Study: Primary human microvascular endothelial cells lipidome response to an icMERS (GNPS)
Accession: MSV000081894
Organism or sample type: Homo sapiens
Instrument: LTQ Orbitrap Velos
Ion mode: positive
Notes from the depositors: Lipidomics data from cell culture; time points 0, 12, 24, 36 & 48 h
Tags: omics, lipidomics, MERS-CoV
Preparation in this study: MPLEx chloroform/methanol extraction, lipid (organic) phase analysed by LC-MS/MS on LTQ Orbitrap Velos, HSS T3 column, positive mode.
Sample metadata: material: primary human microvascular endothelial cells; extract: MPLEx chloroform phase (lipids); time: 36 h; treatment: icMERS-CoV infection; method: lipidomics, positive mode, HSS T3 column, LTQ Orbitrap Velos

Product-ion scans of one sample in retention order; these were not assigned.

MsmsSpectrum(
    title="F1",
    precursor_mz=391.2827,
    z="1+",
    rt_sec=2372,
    msms={149.0293: 999, 279.1514: 937, 113.1413: 281, 167.0444: 220, 373.3519: 188, 261.0963: 152, 71.0748: 148, 335.2333: 58, 363.3025: 38, 307.2696: 30, 374.3257: 23, 289.2931: 16, 321.2633: 15, 251.2439: 14, 139.1426: 13, 177.1685: 12, 247.2664: 12, 355.4028: 10}
)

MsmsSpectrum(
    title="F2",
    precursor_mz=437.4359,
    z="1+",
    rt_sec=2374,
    msms={151.1080: 999, 419.3802: 951, 109.0850: 675, 123.1062: 616, 193.1537: 607, 401.4174: 599, 125.0886: 525, 165.1708: 450, 111.1505: 394, 97.0798: 360, 179.1735: 347, 95.0871: 336, 139.0928: 320, 191.1948: 305, 153.1085: 291, 381.3458: 267, 138.0779: 233, 233.2580: 211, 393.4600: 210, 207.1862: 196, 275.2453: 180, 235.2082: 163, 277.2923: 132, 359.3926: 128, 377.2636: 122, 249.2759: 116, 221.2470: 111, 392.3341: 109}
)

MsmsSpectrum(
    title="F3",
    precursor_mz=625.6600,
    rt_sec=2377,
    msms={313.3355: 999, 314.3214: 537, 312.3718: 521, 339.2975: 124, 607.5569: 96, 519.4602: 28, 569.4177: 28, 608.5005: 24, 503.4588: 17, 341.3320: 14, 501.3535: 14, 567.5906: 12}
)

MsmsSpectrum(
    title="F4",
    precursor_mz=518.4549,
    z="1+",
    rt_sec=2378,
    msms={406.3619: 999, 501.4567: 211, 500.4870: 133, 407.3479: 119, 363.2731: 108, 251.1809: 69, 405.6594: 62, 291.2351: 53, 473.4672: 52, 462.3947: 38, 352.3415: 36, 434.4419: 33, 364.2969: 28, 277.2597: 28, 483.3976: 24, 219.1456: 19, 389.3263: 18, 482.4229: 17, 503.5522: 16, 458.4632: 15, 461.5534: 14, 486.4571: 14, 460.5602: 14, 300.2682: 13, 252.1962: 13, 350.2968: 12, 429.3752: 12, 278.3398: 12}
)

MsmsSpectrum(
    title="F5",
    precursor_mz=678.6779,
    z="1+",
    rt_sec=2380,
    msms={312.3363: 999, 661.5620: 398, 660.5797: 180, 662.4930: 54, 184.1385: 52, 619.6405: 43, 643.7321: 33, 367.3655: 31, 622.6940: 25, 323.3007: 24, 652.6558: 24, 580.1024: 24, 255.1512: 24, 642.8828: 21, 493.4951: 21, 340.1476: 21, 469.5443: 21, 620.6678: 20, 623.4534: 19, 577.6039: 18, 621.5033: 17, 538.3284: 17, 421.2240: 16, 618.7370: 16, 227.1642: 16, 646.5881: 15, 462.4728: 15, 663.3210: 14}
)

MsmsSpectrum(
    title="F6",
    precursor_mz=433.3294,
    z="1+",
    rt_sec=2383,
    msms={127.1061: 999, 141.1413: 926, 275.1390: 894, 289.1717: 601, 293.1640: 580, 307.1729: 480, 99.1051: 232, 149.0658: 88, 415.4378: 76, 274.1151: 64, 167.1423: 60, 83.0801: 31, 293.8110: 26, 291.8710: 22, 377.3289: 20, 303.2289: 18, 375.4247: 16, 321.2746: 16, 123.1627: 15, 363.3231: 11, 335.4097: 11, 416.4821: 10}
)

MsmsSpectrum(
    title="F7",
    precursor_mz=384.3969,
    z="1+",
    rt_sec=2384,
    msms={366.3720: 999, 323.3300: 840, 310.3098: 418, 328.3563: 170, 338.3767: 152, 324.3630: 52, 298.3079: 37, 342.3707: 36, 97.1017: 28, 354.3782: 24, 254.2494: 23, 271.2810: 23, 366.8231: 23, 95.0834: 21, 175.7956: 21, 119.8813: 20, 216.2015: 20, 334.3778: 20, 248.8156: 20, 100.9847: 19, 281.9476: 19, 127.0944: 19}
)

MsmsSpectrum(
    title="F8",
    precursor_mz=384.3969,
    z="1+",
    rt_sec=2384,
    msms={366.3719: 999, 323.3384: 237, 367.3158: 116, 310.3328: 49, 328.3664: 38, 338.3931: 29, 356.3642: 13, 272.3225: 13, 271.2160: 12}
)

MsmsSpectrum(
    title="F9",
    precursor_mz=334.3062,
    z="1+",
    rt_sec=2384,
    msms={334.3075: 999, 278.0932: 135, 316.2962: 35}
)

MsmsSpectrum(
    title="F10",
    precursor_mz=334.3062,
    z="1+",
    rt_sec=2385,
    msms={334.3074: 999, 316.2918: 140, 278.1886: 81, 123.0787: 28, 289.2832: 26, 317.2025: 23, 250.3095: 21, 208.0859: 20, 165.1981: 17, 302.6976: 17, 207.1376: 17, 177.2207: 15, 258.3027: 14, 101.1398: 11, 236.2281: 11, 79.1029: 11, 115.0894: 10, 135.1268: 9, 272.3360: 9, 169.1532: 9, 264.2179: 9, 155.0793: 9, 290.1860: 9, 164.1881: 8, 248.2815: 8, 141.0147: 7, 147.1690: 7, 137.0513: 6}
)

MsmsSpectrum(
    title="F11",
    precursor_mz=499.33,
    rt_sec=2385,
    msms={443.2700: 999, 499.3321: 290, 387.2073: 123}
)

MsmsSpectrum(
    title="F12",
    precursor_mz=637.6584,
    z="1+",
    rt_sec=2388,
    msms={312.3827: 999, 581.4325: 916, 582.2959: 155, 619.6345: 143, 459.3064: 66, 620.6055: 66, 629.0974: 63, 580.5159: 63, 515.4724: 46, 563.5013: 44, 431.2625: 42, 525.2473: 29, 607.2606: 25, 507.3079: 24, 601.7586: 23, 458.2937: 21, 502.9078: 19, 251.2570: 18, 397.3505: 18, 553.5590: 18, 591.5126: 18, 579.5386: 18, 592.5706: 17, 393.2276: 17, 266.1684: 16, 505.4649: 15, 401.1613: 15, 549.4155: 15}
)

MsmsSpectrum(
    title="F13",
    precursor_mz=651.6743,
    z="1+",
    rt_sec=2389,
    msms={539.2538: 999, 595.3169: 508, 605.3371: 122, 549.2741: 122, 483.1910: 113, 493.2120: 56, 363.1717: 28, 511.2259: 20, 184.0725: 18, 107.0851: 15, 326.3417: 14, 437.1500: 13, 95.0852: 12, 457.2498: 12, 91.0534: 12, 445.2145: 11, 339.9998: 11, 119.0846: 10}
)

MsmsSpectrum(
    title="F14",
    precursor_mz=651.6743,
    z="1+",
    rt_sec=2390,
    msms={326.3492: 999, 595.3940: 657, 596.3652: 162, 605.4233: 124, 539.3360: 80, 633.5049: 24, 540.3645: 22, 606.5139: 16, 339.9283: 12}
)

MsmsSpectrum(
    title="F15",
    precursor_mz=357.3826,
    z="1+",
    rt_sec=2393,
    msms={312.3362: 999, 339.3692: 654, 171.1230: 430, 301.2410: 230, 203.2143: 220, 340.2534: 118, 269.1463: 64, 302.2600: 63, 321.2993: 63, 329.3157: 61, 313.3364: 57, 265.3323: 55, 299.2509: 52, 287.3570: 51, 283.2313: 48, 325.2979: 48, 231.2180: 48, 245.2244: 46, 315.2278: 46, 227.1617: 45, 341.0972: 43, 255.2592: 40, 189.0458: 40, 196.1529: 35, 232.2272: 32, 209.2606: 31, 191.2458: 31, 136.9717: 29}
)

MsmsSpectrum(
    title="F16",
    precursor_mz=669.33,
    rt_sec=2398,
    msms={557.4487: 999, 583.5235: 455, 356.3410: 281, 471.3853: 237, 501.4150: 225, 652.4307: 200, 651.5662: 195, 295.2784: 187, 639.6968: 129, 597.6225: 121, 527.3420: 120, 613.5220: 107, 650.9390: 100, 502.4880: 81, 390.4695: 79, 654.5610: 69, 631.8018: 64, 515.6163: 58, 623.6558: 55, 661.1931: 51, 539.5290: 50, 389.3223: 46, 454.4984: 42, 514.8079: 41, 340.0947: 40, 630.5985: 38, 636.5826: 37, 503.5049: 36}
)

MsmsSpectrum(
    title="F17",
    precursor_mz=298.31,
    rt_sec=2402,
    msms={280.3475: 999, 281.3087: 296, 242.3073: 152, 169.1693: 106, 199.1057: 91, 214.1891: 90, 225.1526: 90, 212.2580: 86, 263.0053: 80, 210.2482: 67, 270.3279: 64, 239.2254: 63, 243.1889: 58, 252.2875: 57, 200.1784: 56, 107.0971: 55, 262.2807: 55, 96.0563: 49, 238.2559: 45, 151.9385: 43, 189.1305: 38, 69.0873: 38, 240.2289: 36, 164.1784: 34, 83.0456: 33, 109.0912: 32, 255.2442: 28, 154.0190: 28}
)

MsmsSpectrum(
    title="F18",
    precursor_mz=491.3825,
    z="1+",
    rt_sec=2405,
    msms={473.4171: 999, 431.4227: 126, 435.2101: 107, 455.4951: 69, 474.3919: 61, 433.4242: 51, 123.0864: 48, 165.1611: 41, 347.2763: 31, 151.1981: 29, 417.4211: 28, 379.2752: 25, 403.3533: 23, 463.3972: 23, 223.2288: 23, 461.4778: 21, 447.4564: 20, 305.2860: 19, 265.2422: 18, 225.1159: 17, 323.3986: 17, 125.0830: 16, 109.1371: 15, 361.2408: 15, 193.1752: 15, 263.2341: 14, 183.1790: 14, 389.2337: 14}
)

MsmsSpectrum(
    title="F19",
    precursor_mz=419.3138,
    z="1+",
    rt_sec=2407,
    msms={275.0993: 999, 127.0940: 577, 148.9995: 310, 401.3406: 254, 293.1368: 245, 85.0990: 230, 261.0359: 139, 289.1360: 103, 141.1433: 91, 71.0479: 83, 113.0993: 68, 321.1620: 67, 363.2175: 51, 279.1883: 43, 181.0947: 37, 307.2528: 34, 123.1637: 27, 179.2137: 27, 361.1643: 20, 402.2671: 19, 167.1469: 18, 265.1107: 15, 335.2750: 13, 275.7740: 12, 359.3714: 11, 373.3837: 11, 163.1867: 10}
)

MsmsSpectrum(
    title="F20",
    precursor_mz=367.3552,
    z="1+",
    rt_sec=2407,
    msms={123.1165: 999, 95.0849: 825, 111.1163: 809, 109.1008: 806, 97.1005: 803, 349.3446: 713, 322.3096: 618, 349.2143: 618, 311.1631: 471, 125.1319: 434, 137.1321: 403, 339.2315: 304, 121.1002: 297, 268.2983: 296, 269.3018: 293, 149.1325: 286, 99.0800: 270, 151.1478: 262, 163.1470: 250, 197.0588: 239, 167.1424: 222, 135.1169: 192, 191.1780: 189, 100.0753: 170, 153.1265: 163, 293.1529: 162, 311.3135: 162, 165.1627: 155}
)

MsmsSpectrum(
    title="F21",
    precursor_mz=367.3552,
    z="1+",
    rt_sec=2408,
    msms={349.3671: 999, 255.2384: 141, 331.3510: 139, 283.2751: 121, 269.3053: 118, 241.1848: 109, 297.2945: 102, 213.1869: 87, 199.1880: 51, 185.1732: 41, 325.4006: 32, 111.1362: 32, 322.3737: 32, 137.1778: 31, 177.1945: 30, 167.2063: 30, 191.1867: 30, 350.3831: 30, 265.2698: 29, 310.3528: 28, 339.3763: 26, 205.2486: 24, 181.2158: 24, 233.2591: 24, 139.1668: 24, 321.3535: 23, 151.1196: 23, 171.1373: 23}
)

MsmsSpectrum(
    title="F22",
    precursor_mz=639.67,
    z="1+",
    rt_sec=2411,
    msms={583.2265: 999, 314.3572: 544, 621.4499: 391, 584.3359: 275, 579.5085: 206, 326.3751: 205, 327.2727: 130, 353.3146: 123, 622.5635: 103, 631.0944: 102, 507.6112: 88, 527.3594: 88, 449.7608: 82, 565.5883: 67, 576.6038: 67, 491.5102: 61, 581.3389: 61, 588.0639: 56, 592.4176: 52, 597.7040: 52, 471.3759: 49, 419.4288: 48, 425.4480: 45, 270.2885: 45, 411.2467: 44, 405.3977: 43, 255.2609: 40, 558.5798: 40}
)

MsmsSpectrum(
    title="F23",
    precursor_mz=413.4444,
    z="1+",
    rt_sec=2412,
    msms={301.1401: 999, 189.0153: 169, 395.3307: 137, 302.1429: 122, 395.4059: 111, 171.0046: 97, 175.1120: 90, 245.1523: 85, 203.1437: 61, 357.2761: 55, 123.1162: 53, 111.0435: 52, 139.0746: 52, 109.1005: 49, 217.1221: 47, 394.4469: 46, 324.3311: 43, 287.2024: 43, 149.0613: 43, 117.0450: 42, 347.2003: 41, 226.2608: 40, 115.8660: 39, 189.1293: 37, 397.8985: 36, 249.2160: 36, 208.0931: 36, 208.2569: 36}
)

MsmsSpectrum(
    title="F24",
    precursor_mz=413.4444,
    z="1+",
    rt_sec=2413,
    msms={395.3701: 999, 396.4314: 383, 301.2000: 239, 357.3245: 192, 366.4450: 164, 353.3944: 147, 283.2557: 90, 269.2092: 79, 302.2207: 73, 245.2087: 72, 203.1267: 70, 287.3386: 61, 217.2126: 61, 358.3899: 60, 312.9501: 59, 247.2244: 55, 369.3136: 55, 371.4328: 54, 329.3081: 53, 273.3041: 49, 339.1639: 49, 377.4442: 48, 330.2013: 48, 123.1544: 48, 295.2870: 47, 211.2379: 46, 355.2645: 45, 325.3127: 43}
)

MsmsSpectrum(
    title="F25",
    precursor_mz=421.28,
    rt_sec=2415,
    msms={421.2839: 999, 350.1982: 340, 309.1593: 227, 308.1515: 170, 251.0811: 100, 321.1588: 84, 376.2589: 33, 322.1624: 27, 136.0756: 26, 351.2059: 18, 403.2735: 17, 123.1168: 13, 109.1010: 10, 95.0851: 8, 137.1322: 8, 403.3577: 5, 111.1163: 5, 238.0732: 5}
)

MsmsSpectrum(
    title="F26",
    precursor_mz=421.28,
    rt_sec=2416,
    msms={421.2800: 999, 403.3331: 488, 309.1253: 281, 350.2385: 260, 376.2888: 165, 308.1281: 89, 404.3597: 82, 123.0655: 61, 351.1967: 55, 321.1895: 45, 363.4024: 41, 109.0510: 38, 276.1098: 34, 151.1711: 32, 137.0785: 32, 322.2020: 32, 277.1545: 31, 310.2777: 31, 385.3850: 27, 193.1458: 25, 333.3438: 25, 165.2062: 22, 136.1280: 22, 291.2647: 22, 375.3350: 21, 154.9651: 21, 361.3418: 20, 365.2710: 20}
)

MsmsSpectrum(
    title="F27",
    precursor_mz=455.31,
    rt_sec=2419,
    msms={437.4223: 999, 438.4083: 685, 413.4767: 337, 329.2665: 319, 315.2429: 301, 427.4673: 298, 436.6909: 200, 287.2190: 196, 395.4108: 192, 399.3131: 176, 267.3088: 158, 245.2367: 148, 239.2543: 130, 217.1974: 115, 211.2264: 100, 410.4294: 100, 183.1848: 92, 339.2722: 90, 300.0933: 82, 446.7589: 80, 423.5033: 79, 385.2987: 79, 175.0118: 75, 343.3954: 73, 397.3558: 72, 301.3538: 66, 203.0832: 62, 259.1734: 57}
)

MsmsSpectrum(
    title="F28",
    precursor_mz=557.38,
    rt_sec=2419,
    msms={501.3110: 999, 445.2487: 776, 557.3717: 407, 389.1847: 52, 483.3004: 41, 123.0804: 40, 427.2348: 30, 123.1167: 29, 109.1003: 23, 377.4185: 19, 98.8787: 18, 161.9808: 18, 133.0847: 18, 98.9656: 16, 379.8195: 15, 92.0645: 14}
)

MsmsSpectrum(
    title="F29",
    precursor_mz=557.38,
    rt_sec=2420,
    msms={501.3645: 999, 540.4994: 319, 539.5059: 203, 292.1867: 125, 445.3859: 74, 475.4778: 36, 538.4671: 32, 502.3825: 32, 484.5570: 31, 494.5877: 27, 499.5117: 23, 293.2177: 22, 390.3958: 21, 511.4758: 21, 549.0507: 20, 522.4544: 19, 521.5977: 16, 209.2045: 14, 483.4772: 13, 512.4368: 13, 371.3467: 12, 513.3906: 12, 498.7364: 11, 547.9481: 10, 123.1297: 10}
)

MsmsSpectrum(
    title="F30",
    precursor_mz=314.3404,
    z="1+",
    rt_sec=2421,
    msms={296.3542: 999, 297.4223: 55}
)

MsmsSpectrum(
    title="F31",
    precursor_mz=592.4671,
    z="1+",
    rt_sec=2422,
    msms={104.1065: 999, 592.4686: 590, 184.0729: 210, 124.9995: 40, 574.4592: 11}
)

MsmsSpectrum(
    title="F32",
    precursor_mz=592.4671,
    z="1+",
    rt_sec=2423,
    msms={574.6882: 999, 536.5098: 390, 575.5541: 357, 531.3830: 208, 573.8980: 206, 533.5449: 193, 532.5078: 182, 534.7262: 148, 557.1800: 129, 547.4650: 126, 515.4161: 121, 184.1126: 94, 373.4008: 72, 476.5265: 71, 326.2076: 70, 480.5437: 70, 490.4772: 62, 285.2585: 61, 442.3120: 53, 209.1022: 48, 308.9936: 48, 560.5522: 47, 555.4678: 46, 495.6837: 42, 507.5187: 41, 549.6085: 41, 207.1324: 40, 283.1914: 38}
)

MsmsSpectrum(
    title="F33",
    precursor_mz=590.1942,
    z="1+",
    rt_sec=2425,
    msms={573.4517: 999, 572.5720: 843, 571.5790: 530, 531.6081: 367, 530.5978: 295, 529.5983: 212, 545.4575: 199, 532.5063: 191, 554.8735: 186, 553.6908: 98, 534.4166: 94, 502.1055: 93, 533.2906: 84, 515.4132: 74, 543.5880: 73, 555.7473: 64, 581.3017: 55, 265.2257: 54, 503.3343: 54, 347.9496: 51, 460.3613: 50, 240.0895: 49, 353.3875: 45, 484.0327: 42, 291.3285: 42, 490.4213: 42, 377.3640: 41, 266.2135: 41}
)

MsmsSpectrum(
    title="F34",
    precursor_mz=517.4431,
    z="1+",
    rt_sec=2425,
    msms={517.4451: 999, 405.3200: 463, 363.3223: 257, 251.1973: 104, 502.4213: 75, 445.4000: 44, 333.2754: 18, 140.1068: 15, 389.3381: 13, 443.3853: 11, 331.2595: 11, 446.3589: 10, 390.2964: 7, 291.2274: 6, 277.2123: 6, 98.0960: 6, 249.1820: 6}
)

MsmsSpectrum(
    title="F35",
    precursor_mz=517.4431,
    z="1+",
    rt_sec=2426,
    msms={405.3272: 999, 363.3314: 170, 502.4049: 117, 445.4222: 46, 499.4188: 27, 251.1956: 22, 406.3390: 21, 461.4445: 13, 503.2821: 12}
)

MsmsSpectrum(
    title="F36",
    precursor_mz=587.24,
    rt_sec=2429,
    msms={570.1782: 999, 569.2675: 303, 250.1525: 227, 342.0450: 74, 212.2275: 67, 513.5753: 34, 531.3359: 32, 475.3737: 31, 529.5037: 29, 340.9617: 28, 340.0770: 28, 499.5217: 23, 567.6339: 22, 458.3148: 21, 327.1167: 18, 250.7720: 17, 552.5385: 15, 530.3837: 14, 233.2955: 14, 541.5559: 14, 500.3488: 13, 551.6364: 13, 439.5083: 13, 457.2206: 13, 176.1204: 11, 487.2375: 10, 577.5197: 10, 481.2393: 10}
)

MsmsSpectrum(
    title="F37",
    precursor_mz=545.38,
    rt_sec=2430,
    msms={500.3595: 999, 527.5270: 544, 489.2318: 444, 499.5329: 180, 528.4127: 132, 459.3419: 94, 487.4254: 80, 471.3711: 80, 485.5450: 53, 502.4625: 42, 415.2214: 40, 403.2108: 37, 510.4173: 35, 503.5972: 32, 509.4843: 31, 526.5997: 28, 401.2736: 28, 482.3414: 26, 490.2548: 25, 310.2378: 21, 307.2818: 20, 289.1788: 19, 253.1522: 18, 341.3239: 18, 327.2488: 17, 457.3632: 17, 249.1406: 16, 429.5064: 15}
)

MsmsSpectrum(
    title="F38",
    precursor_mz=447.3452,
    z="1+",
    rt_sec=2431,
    msms={289.1082: 999, 429.3992: 804, 141.1458: 793, 391.2455: 450, 307.1855: 424, 85.1113: 282, 99.0854: 212, 149.1399: 105, 431.2575: 93, 430.2804: 82, 389.4381: 81, 411.4712: 72, 305.3282: 63, 163.1956: 49, 419.4365: 48, 321.3596: 46, 405.4445: 43, 133.1370: 43, 123.1620: 41, 309.3863: 39, 287.3246: 35, 363.4035: 35, 167.1520: 34, 291.2631: 34, 335.4015: 33, 219.2410: 31, 401.3939: 30, 139.1675: 27}
)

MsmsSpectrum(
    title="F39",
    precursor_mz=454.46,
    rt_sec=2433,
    msms={437.3687: 999, 436.4176: 558, 399.2061: 127, 329.3270: 107, 315.0385: 85, 398.4454: 84, 239.2359: 70, 394.4796: 70, 267.2644: 70, 419.3528: 52, 396.4211: 52, 409.3662: 50, 354.3653: 46, 155.1161: 44, 422.4962: 44, 183.1634: 34, 366.4512: 33, 287.2519: 31, 272.3361: 29, 391.4775: 28, 325.2157: 28, 408.4884: 27, 184.2249: 26, 323.3268: 25, 424.4629: 25, 255.2500: 25, 395.3912: 23, 328.2616: 22}
)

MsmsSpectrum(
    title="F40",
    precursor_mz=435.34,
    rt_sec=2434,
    msms={417.3580: 999, 377.3832: 579, 141.1321: 289, 291.2269: 278, 290.1510: 268, 277.1557: 209, 142.1861: 207, 127.1224: 191, 276.1729: 182, 289.1183: 139, 295.2762: 124, 399.4028: 123, 151.1541: 122, 275.1183: 119, 309.2791: 119, 393.4681: 100, 123.1017: 95, 99.0743: 92, 379.3201: 79, 323.1587: 73, 375.2135: 72, 308.1908: 68, 376.2702: 54, 418.2484: 51, 307.2545: 49, 193.1596: 48, 294.3385: 45, 165.1270: 45}
)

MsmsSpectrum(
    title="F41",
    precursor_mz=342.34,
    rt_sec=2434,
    msms={311.2937: 999, 296.3306: 105, 324.3619: 67}
)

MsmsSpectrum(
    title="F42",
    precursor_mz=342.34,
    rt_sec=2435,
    msms={311.2771: 999, 324.3568: 150, 325.2981: 109, 312.3254: 25, 240.2697: 25, 256.2777: 19, 86.1213: 14, 282.3126: 14, 306.3192: 13, 286.3206: 12, 297.3073: 11}
)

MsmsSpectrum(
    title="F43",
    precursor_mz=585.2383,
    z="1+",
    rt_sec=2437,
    msms={568.0414: 999, 211.1781: 223, 339.9490: 168, 566.6166: 38, 565.8580: 17, 529.2966: 13}
)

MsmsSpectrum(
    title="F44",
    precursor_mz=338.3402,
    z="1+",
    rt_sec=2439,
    msms={321.3197: 999, 303.3024: 477, 268.2706: 57, 240.2572: 56, 254.2306: 55, 226.2045: 51, 212.1252: 42, 163.2094: 30, 177.2063: 28, 170.1100: 27, 97.0443: 25, 149.1697: 25, 111.1517: 24, 125.1495: 22, 156.1722: 22, 128.1360: 22, 219.2790: 21, 123.1599: 20, 139.1623: 18, 205.1688: 17, 151.1798: 14, 233.2334: 13, 221.2692: 13, 114.1508: 11, 167.2183: 11, 247.2946: 11, 207.2184: 11}
)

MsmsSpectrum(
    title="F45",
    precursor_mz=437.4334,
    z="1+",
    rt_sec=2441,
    msms={151.1302: 999, 419.4047: 979, 109.1021: 653, 193.1857: 568, 381.2898: 550, 401.4800: 545, 123.1070: 497, 137.1087: 446, 125.1272: 414, 165.1393: 402, 111.1030: 363, 95.1025: 294, 179.1614: 288, 97.1213: 257, 393.4349: 244, 139.1103: 241, 191.1864: 236, 207.2153: 171, 277.3246: 158, 377.4298: 157, 392.3328: 133, 235.2577: 129, 293.2859: 86, 149.1947: 80, 127.1210: 78, 375.3615: 75, 295.2676: 73, 219.1839: 73}
)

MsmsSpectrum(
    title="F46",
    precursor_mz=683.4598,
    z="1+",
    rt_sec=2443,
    msms={666.2476: 999, 624.5300: 547, 283.2804: 182, 314.3581: 135, 623.6721: 105, 647.6316: 54, 429.1300: 50, 609.5798: 44, 503.7499: 37, 648.6699: 33, 559.5997: 31, 371.4494: 30, 567.6852: 30, 625.5970: 29, 627.4834: 26, 674.6365: 26, 307.2958: 25, 308.2582: 25, 637.7035: 25, 382.3391: 24, 409.3833: 23, 608.9716: 22, 638.4655: 20, 400.3883: 20, 591.5456: 20, 558.5004: 20, 263.2342: 19, 365.3512: 19}
)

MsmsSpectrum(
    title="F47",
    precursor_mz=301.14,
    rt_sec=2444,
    msms={283.2477: 999, 255.2483: 542, 161.0179: 288, 175.1462: 260, 284.2817: 255, 227.2194: 250, 243.2192: 245, 191.2249: 212, 219.2380: 201, 195.2217: 178, 151.1851: 153, 183.2364: 132, 217.1819: 129, 211.2587: 111, 179.1528: 108, 231.2015: 101, 105.1437: 99, 267.1140: 94, 153.1943: 87, 139.0331: 79, 242.2440: 69, 257.1805: 64, 203.1480: 57, 149.1486: 50, 205.0770: 49, 246.1908: 46, 119.1346: 46, 271.2362: 39}
)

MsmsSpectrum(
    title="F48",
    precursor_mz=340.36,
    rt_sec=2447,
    msms={284.3569: 999, 322.3297: 788, 311.3560: 346, 268.3246: 284, 323.3256: 226, 280.3183: 180, 304.3434: 127, 283.2987: 58, 242.2801: 57, 267.2922: 44, 200.2540: 44, 123.1367: 34, 264.9432: 33, 74.0921: 32, 254.0714: 29, 269.3233: 29, 135.1434: 29, 185.2225: 27, 214.2564: 23, 139.1641: 22, 276.2234: 22, 309.1728: 20}
)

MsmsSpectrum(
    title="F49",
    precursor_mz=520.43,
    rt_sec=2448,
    msms={502.4362: 999, 408.3668: 719, 503.3881: 663, 407.3305: 417, 505.3714: 180, 464.3267: 164, 406.4391: 132, 414.4534: 115, 197.1900: 108, 215.0869: 100, 227.1748: 95, 484.5192: 92, 199.1992: 89, 390.3199: 71, 488.4813: 70, 243.0194: 69, 169.0809: 68, 405.3490: 65, 462.4475: 62, 123.1267: 60, 365.3947: 60, 460.9385: 55, 485.4897: 53, 447.4369: 51, 433.4766: 48, 151.0588: 48, 492.5951: 47, 413.4189: 47}
)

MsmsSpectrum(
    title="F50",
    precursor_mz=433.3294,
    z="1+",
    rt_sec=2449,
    msms={289.0616: 999, 275.0944: 887, 141.1054: 770, 127.0747: 664, 85.1055: 451, 307.1706: 196, 293.2074: 176, 148.9697: 87, 415.4679: 35, 377.2423: 25, 167.1478: 14, 272.7838: 10}
)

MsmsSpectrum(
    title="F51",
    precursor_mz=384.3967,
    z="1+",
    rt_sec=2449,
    msms={366.3723: 999, 323.3303: 461, 310.3100: 360, 328.3560: 85, 324.3606: 76, 342.3730: 51, 354.3704: 50, 299.1634: 41, 272.2943: 35, 182.1933: 29, 116.9435: 26, 90.0544: 25, 100.9315: 24, 305.3582: 22, 301.1847: 21}
)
